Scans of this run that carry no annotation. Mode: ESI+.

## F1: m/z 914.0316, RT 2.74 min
<peaks>
[63.908, 5]
[293.013, 100]
[294.016, 14]
[294.139, 5]
[295.009, 17]
[308.041, 5]
[311.025, 6]
[467.767, 5]
[531.908, 5]
[544.920, 5]
[602.001, 5]
[622.027, 7]
[627.916, 5]
[644.008, 14]
[647.605, 5]
[649.742, 4]
[686.890, 5]
[876.894, 5]
</peaks>

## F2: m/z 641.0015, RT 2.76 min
<peaks>
[137.064, 9]
[152.066, 9]
[163.971, 8]
[166.132, 9]
[188.012, 13]
[273.312, 9]
[457.980, 10]
[485.850, 8]
[518.021, 15]
[539.006, 8]
[540.009, 18]
[562.003, 10]
[582.010, 14]
[602.018, 100]
[603.015, 23]
[619.966, 17]
[637.977, 10]
[641.000, 10]
</peaks>

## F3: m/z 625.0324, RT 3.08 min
<peaks>
[269.936, 2]
[274.934, 1]
[289.943, 2]
[331.953, 2]
[351.961, 2]
[393.969, 3]
[413.976, 2]
[415.971, 2]
[455.985, 4]
[457.982, 1]
[475.991, 3]
[477.988, 6]
[540.005, 12]
[541.008, 4]
[558.014, 5]
[559.018, 2]
[622.029, 100]
[623.031, 33]
</peaks>

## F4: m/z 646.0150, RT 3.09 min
<peaks>
[129.105, 10]
[179.004, 9]
[189.079, 11]
[259.065, 10]
[266.029, 12]
[338.858, 10]
[378.059, 10]
[386.892, 13]
[405.901, 10]
[456.149, 10]
[534.851, 10]
[550.083, 9]
[557.175, 11]
[582.049, 10]
[582.860, 12]
[622.031, 9]
[643.837, 9]
[644.007, 100]
</peaks>

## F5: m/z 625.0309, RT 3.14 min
<peaks>
[245.937, 2]
[287.946, 1]
[289.941, 2]
[291.937, 1]
[331.952, 3]
[351.959, 2]
[393.969, 4]
[413.974, 2]
[415.972, 2]
[455.985, 3]
[475.991, 4]
[477.987, 8]
[540.004, 14]
[541.008, 4]
[558.014, 6]
[559.016, 1]
[622.028, 100]
[623.030, 32]
</peaks>

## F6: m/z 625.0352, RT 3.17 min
<peaks>
[269.936, 2]
[289.942, 2]
[331.953, 2]
[351.958, 2]
[373.964, 1]
[393.969, 4]
[413.977, 3]
[415.970, 3]
[455.985, 3]
[457.982, 1]
[475.993, 4]
[477.989, 7]
[478.991, 1]
[540.005, 14]
[541.006, 5]
[558.015, 4]
[622.028, 100]
[623.030, 37]
</peaks>

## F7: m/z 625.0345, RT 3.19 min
<peaks>
[269.936, 1]
[289.943, 1]
[292.922, 1]
[331.953, 3]
[351.959, 2]
[393.969, 5]
[413.976, 3]
[415.969, 3]
[455.985, 3]
[475.992, 3]
[477.987, 6]
[478.986, 1]
[540.005, 15]
[541.007, 3]
[558.014, 5]
[559.019, 1]
[622.028, 100]
[623.031, 32]
</peaks>

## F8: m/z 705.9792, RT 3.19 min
<peaks>
[264.928, 14]
[276.014, 15]
[400.961, 16]
[402.168, 17]
[413.962, 14]
[428.195, 15]
[439.916, 15]
[478.355, 18]
[502.786, 22]
[524.401, 17]
[558.691, 17]
[583.849, 16]
[602.024, 32]
[622.023, 28]
[644.009, 100]
[665.981, 16]
[684.901, 15]
[705.979, 21]
</peaks>

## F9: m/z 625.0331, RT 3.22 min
<peaks>
[269.936, 1]
[289.942, 2]
[290.926, 2]
[331.953, 3]
[351.960, 2]
[393.969, 4]
[413.977, 3]
[415.971, 3]
[455.986, 3]
[475.993, 3]
[477.987, 5]
[478.986, 1]
[540.004, 14]
[541.006, 4]
[558.015, 4]
[559.016, 1]
[622.028, 100]
[623.029, 32]
</peaks>

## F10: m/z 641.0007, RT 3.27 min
<peaks>
[166.896, 12]
[256.990, 11]
[268.923, 11]
[268.985, 11]
[371.956, 12]
[373.971, 12]
[391.968, 13]
[420.945, 13]
[455.996, 14]
[514.150, 11]
[519.009, 11]
[519.057, 12]
[540.001, 11]
[583.020, 11]
[599.277, 13]
[602.020, 100]
[603.010, 14]
[620.951, 11]
</peaks>

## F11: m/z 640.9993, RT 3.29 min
<peaks>
[167.019, 10]
[267.946, 11]
[309.945, 12]
[311.945, 14]
[355.218, 10]
[371.971, 14]
[417.997, 10]
[437.197, 9]
[481.883, 10]
[499.997, 13]
[518.001, 20]
[562.012, 14]
[582.016, 21]
[602.021, 100]
[603.021, 22]
[622.021, 13]
[622.904, 10]
[638.973, 9]
</peaks>

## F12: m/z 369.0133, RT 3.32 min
<peaks>
[99.997, 67]
[105.000, 62]
[157.102, 57]
[182.967, 57]
[228.908, 55]
[243.936, 84]
[247.933, 92]
[269.941, 78]
[274.932, 88]
[288.983, 100]
[290.988, 55]
[296.936, 73]
[298.988, 66]
[313.940, 89]
[316.005, 56]
[353.955, 88]
[355.952, 81]
[359.250, 58]
</peaks>

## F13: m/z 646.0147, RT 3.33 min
<peaks>
[129.062, 14]
[208.024, 11]
[230.087, 14]
[288.150, 13]
[294.908, 10]
[384.078, 11]
[457.979, 11]
[472.348, 13]
[481.338, 14]
[484.834, 12]
[497.030, 11]
[498.418, 11]
[510.815, 15]
[602.030, 15]
[623.788, 11]
[628.748, 11]
[641.846, 11]
[644.010, 100]
</peaks>

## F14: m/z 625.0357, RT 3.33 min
<peaks>
[289.942, 2]
[290.928, 1]
[331.954, 3]
[351.959, 2]
[393.969, 4]
[413.976, 2]
[415.972, 2]
[455.987, 3]
[457.983, 2]
[475.992, 4]
[477.988, 5]
[478.988, 2]
[540.004, 14]
[541.005, 4]
[558.015, 4]
[559.021, 1]
[622.028, 100]
[623.030, 34]
</peaks>

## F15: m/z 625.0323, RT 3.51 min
<peaks>
[289.943, 2]
[291.938, 1]
[331.952, 2]
[333.947, 1]
[351.958, 2]
[393.969, 4]
[413.975, 2]
[415.970, 3]
[455.986, 3]
[475.992, 5]
[477.988, 6]
[478.989, 2]
[540.004, 16]
[541.008, 4]
[558.013, 7]
[559.017, 1]
[622.028, 100]
[623.031, 35]
</peaks>

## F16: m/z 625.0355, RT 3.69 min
<peaks>
[269.937, 2]
[289.942, 2]
[290.926, 2]
[331.953, 4]
[351.959, 2]
[393.969, 4]
[413.974, 4]
[415.971, 2]
[455.986, 4]
[457.981, 2]
[475.991, 5]
[477.988, 6]
[478.987, 2]
[540.005, 14]
[541.006, 4]
[558.015, 5]
[622.028, 100]
[623.030, 32]
</peaks>

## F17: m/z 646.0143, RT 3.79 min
<peaks>
[157.135, 13]
[186.127, 13]
[228.017, 12]
[295.096, 12]
[341.238, 12]
[363.843, 13]
[403.166, 14]
[437.838, 12]
[478.303, 15]
[481.042, 13]
[497.922, 13]
[509.217, 13]
[528.822, 13]
[579.419, 12]
[602.017, 16]
[622.016, 14]
[644.008, 100]
[644.088, 12]
</peaks>

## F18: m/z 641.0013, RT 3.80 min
<peaks>
[187.075, 7]
[213.156, 8]
[267.207, 7]
[270.019, 8]
[309.991, 7]
[311.946, 7]
[360.427, 8]
[440.316, 8]
[452.471, 8]
[464.110, 9]
[490.735, 7]
[520.008, 7]
[539.995, 8]
[561.005, 8]
[563.024, 8]
[582.007, 14]
[583.021, 7]
[602.021, 100]
</peaks>

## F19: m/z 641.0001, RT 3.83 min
<peaks>
[415.979, 18]
[452.243, 15]
[463.977, 13]
[484.869, 12]
[501.997, 12]
[512.942, 14]
[518.002, 21]
[519.002, 12]
[521.982, 17]
[523.859, 13]
[528.771, 13]
[532.627, 13]
[541.997, 17]
[561.994, 13]
[582.017, 21]
[583.015, 17]
[602.019, 100]
[603.013, 17]
</peaks>

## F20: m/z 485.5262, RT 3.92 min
<peaks>
[108.047, 19]
[156.078, 12]
[185.951, 11]
[202.017, 9]
[265.955, 12]
[290.954, 11]
[311.079, 29]
[320.986, 9]
[349.026, 35]
[351.022, 12]
[367.038, 85]
[385.046, 100]
[386.051, 13]
[393.964, 12]
[403.060, 12]
[428.841, 13]
[455.971, 14]
[485.530, 13]
</peaks>

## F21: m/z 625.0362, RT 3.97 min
<peaks>
[125.992, 1]
[269.937, 1]
[287.945, 1]
[289.944, 2]
[331.952, 3]
[351.960, 2]
[393.969, 4]
[413.976, 3]
[415.971, 3]
[455.985, 4]
[475.992, 4]
[477.988, 6]
[540.004, 14]
[541.008, 4]
[558.015, 4]
[559.018, 1]
[622.028, 100]
[623.030, 33]
</peaks>

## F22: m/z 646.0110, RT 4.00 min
<peaks>
[120.080, 9]
[171.108, 13]
[174.052, 9]
[289.968, 11]
[300.189, 10]
[336.907, 10]
[399.852, 10]
[408.086, 10]
[427.175, 10]
[433.833, 9]
[443.019, 9]
[452.205, 9]
[512.375, 12]
[545.031, 10]
[587.154, 10]
[622.007, 10]
[643.610, 9]
[644.010, 100]
</peaks>

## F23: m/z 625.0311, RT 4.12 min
<peaks>
[247.932, 1]
[289.943, 2]
[331.954, 2]
[351.961, 2]
[393.970, 4]
[395.967, 1]
[413.976, 3]
[415.972, 2]
[455.986, 4]
[475.993, 3]
[477.989, 6]
[478.989, 2]
[540.004, 15]
[541.006, 4]
[558.014, 5]
[559.017, 1]
[622.028, 100]
[623.030, 30]
</peaks>

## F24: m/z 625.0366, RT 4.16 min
<peaks>
[125.991, 2]
[269.935, 2]
[287.947, 2]
[331.954, 2]
[351.959, 2]
[353.955, 1]
[393.970, 4]
[413.975, 3]
[415.971, 2]
[455.986, 4]
[475.993, 4]
[477.987, 6]
[478.990, 2]
[540.004, 15]
[541.008, 4]
[558.016, 5]
[622.028, 100]
[623.030, 36]
</peaks>

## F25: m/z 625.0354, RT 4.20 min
<peaks>
[269.937, 2]
[289.942, 2]
[290.928, 1]
[331.953, 3]
[351.957, 2]
[393.970, 5]
[413.974, 4]
[415.971, 4]
[455.986, 3]
[457.983, 1]
[475.992, 5]
[477.987, 8]
[478.986, 2]
[540.004, 15]
[541.007, 4]
[558.014, 5]
[622.028, 100]
[623.030, 32]
</peaks>

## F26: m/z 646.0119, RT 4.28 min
<peaks>
[88.020, 15]
[113.070, 15]
[126.058, 12]
[129.100, 19]
[183.118, 13]
[216.995, 12]
[249.128, 14]
[349.309, 15]
[384.885, 13]
[397.458, 12]
[444.862, 14]
[445.861, 12]
[451.009, 13]
[491.836, 14]
[513.231, 12]
[542.792, 12]
[622.035, 12]
[644.008, 100]
</peaks>

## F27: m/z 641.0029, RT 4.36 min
<peaks>
[110.073, 12]
[125.992, 15]
[191.935, 14]
[209.066, 13]
[225.081, 13]
[262.135, 13]
[393.998, 13]
[455.991, 26]
[457.969, 20]
[517.995, 17]
[518.550, 15]
[533.311, 13]
[550.746, 13]
[582.023, 30]
[590.777, 13]
[602.022, 100]
[603.027, 22]
[622.025, 21]
</peaks>

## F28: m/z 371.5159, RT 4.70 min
<peaks>
[96.945, 47]
[149.067, 45]
[204.958, 43]
[220.943, 45]
[229.924, 70]
[240.108, 59]
[247.932, 100]
[254.921, 52]
[285.946, 44]
[285.991, 45]
[296.943, 50]
[297.983, 76]
[307.988, 51]
[329.953, 56]
[332.942, 47]
[333.954, 47]
[351.960, 46]
[355.952, 91]
</peaks>

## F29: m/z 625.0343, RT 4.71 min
<peaks>
[247.932, 1]
[289.943, 2]
[290.928, 1]
[331.954, 3]
[351.959, 2]
[393.971, 4]
[413.976, 2]
[415.973, 3]
[455.986, 4]
[457.980, 1]
[475.993, 4]
[477.989, 6]
[540.005, 14]
[541.009, 5]
[558.015, 5]
[559.019, 1]
[622.029, 100]
[623.031, 33]
</peaks>

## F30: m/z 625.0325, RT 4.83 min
<peaks>
[269.935, 1]
[289.944, 2]
[331.954, 2]
[333.947, 1]
[351.960, 2]
[393.970, 4]
[413.976, 3]
[415.973, 2]
[455.985, 3]
[475.993, 4]
[477.988, 6]
[478.987, 1]
[540.005, 14]
[541.008, 3]
[558.015, 6]
[559.017, 2]
[622.029, 100]
[623.031, 34]
</peaks>

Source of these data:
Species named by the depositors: Rattus norvegicus
Mass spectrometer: maXis
Method: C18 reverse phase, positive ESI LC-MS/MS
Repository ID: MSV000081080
